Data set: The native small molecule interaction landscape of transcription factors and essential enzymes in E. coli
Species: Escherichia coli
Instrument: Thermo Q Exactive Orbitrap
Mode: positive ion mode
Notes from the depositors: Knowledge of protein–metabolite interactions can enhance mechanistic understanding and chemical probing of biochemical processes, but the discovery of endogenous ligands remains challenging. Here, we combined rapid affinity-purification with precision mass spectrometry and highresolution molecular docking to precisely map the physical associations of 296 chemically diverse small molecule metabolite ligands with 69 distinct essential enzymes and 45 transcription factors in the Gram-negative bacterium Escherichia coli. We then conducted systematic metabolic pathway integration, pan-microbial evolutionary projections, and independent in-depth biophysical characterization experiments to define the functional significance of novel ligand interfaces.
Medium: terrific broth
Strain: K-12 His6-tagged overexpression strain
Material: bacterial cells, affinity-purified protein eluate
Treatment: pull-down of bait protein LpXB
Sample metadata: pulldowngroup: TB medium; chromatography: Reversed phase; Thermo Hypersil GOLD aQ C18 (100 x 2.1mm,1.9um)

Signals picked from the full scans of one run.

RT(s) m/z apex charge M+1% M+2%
394 118.225 5.0e4 - - -
397 246.068 8.6e4 - - -
398 329.246 8.6e4 - - -
400 152.070 5.6e4 - - -
402 483.381 1.0e5 - - -
402 121.130 5.7e4 - - -
403 118.169 6.6e4 - - -
404 123.091 1.2e5 - - -
405 363.132 8.4e4 - - -
407 118.094 8.8e4 - - -
408 265.365 1.1e5 - - -
410 265.131 1.2e5 - - -
413 203.242 1.2e5 - - -
415 255.219 8.4e4 - - -
415 470.326 5.7e4 - - -
419 390.286 6.4e4 - - -
420 638.401 9.5e4 - - -
420 877.816 7.5e4 - - -
420 400.109 6.3e4 - - -
421 118.020 9.2e4 - - -
421 293.243 9.1e4 - - -
423 117.986 9.1e4 - - -
424 362.132 1.0e5 - - -
425 1067.415 9.2e4 - - -
426 403.109 1.2e5 - - -
427 453.227 1.0e5 - - -
427 141.102 1.0e5 - - -
429 234.085 1.0e5 - - -
430 359.133 1.0e5 - - -
430 118.259 9.2e4 - - -
432 265.362 1.2e5 - - -
436 180.101 8.0e4 - - -
437 117.985 1.0e5 - - -
438 365.132 1.1e5 - - -
439 814.504 1.2e5 - - -
442 192.174 1.2e5 - - -
442 186.110 1.1e5 - - -
443 516.316 1.1e5 - - -
443 886.560 9.9e4 - - -
444 124.109 1.2e5 - - -
444 265.364 9.5e4 - - -
446 293.243 1.1e5 - - -
448 118.083 9.7e4 - - -
450 329.246 9.7e4 - - -
451 240.221 1.1e5 - - -
453 152.070 1.0e5 - - -
453 1067.410 8.3e4 - - -
454 405.277 8.4e4 - - -
459 121.130 1.2e5 - - -
460 425.375 9.9e4 - - -
466 120.131 8.9e4 - - -
467 105.138 1.2e5 - - -
467 531.446 9.6e4 - - -
471 293.242 9.0e4 - - -
472 118.020 1.2e5 - - -
472 199.216 8.6e4 - - -
473 121.130 1.1e5 - - -
474 118.225 1.2e5 - - -
480 1067.410 8.4e4 - - -
482 118.078 1.1e5 - - -
483 240.221 1.2e5 - - -
485 118.175 1.0e5 - - -
490 450.319 1.1e5 - - -
492 199.216 1.1e5 - - -
503 1377.092 9.0e4 - - -
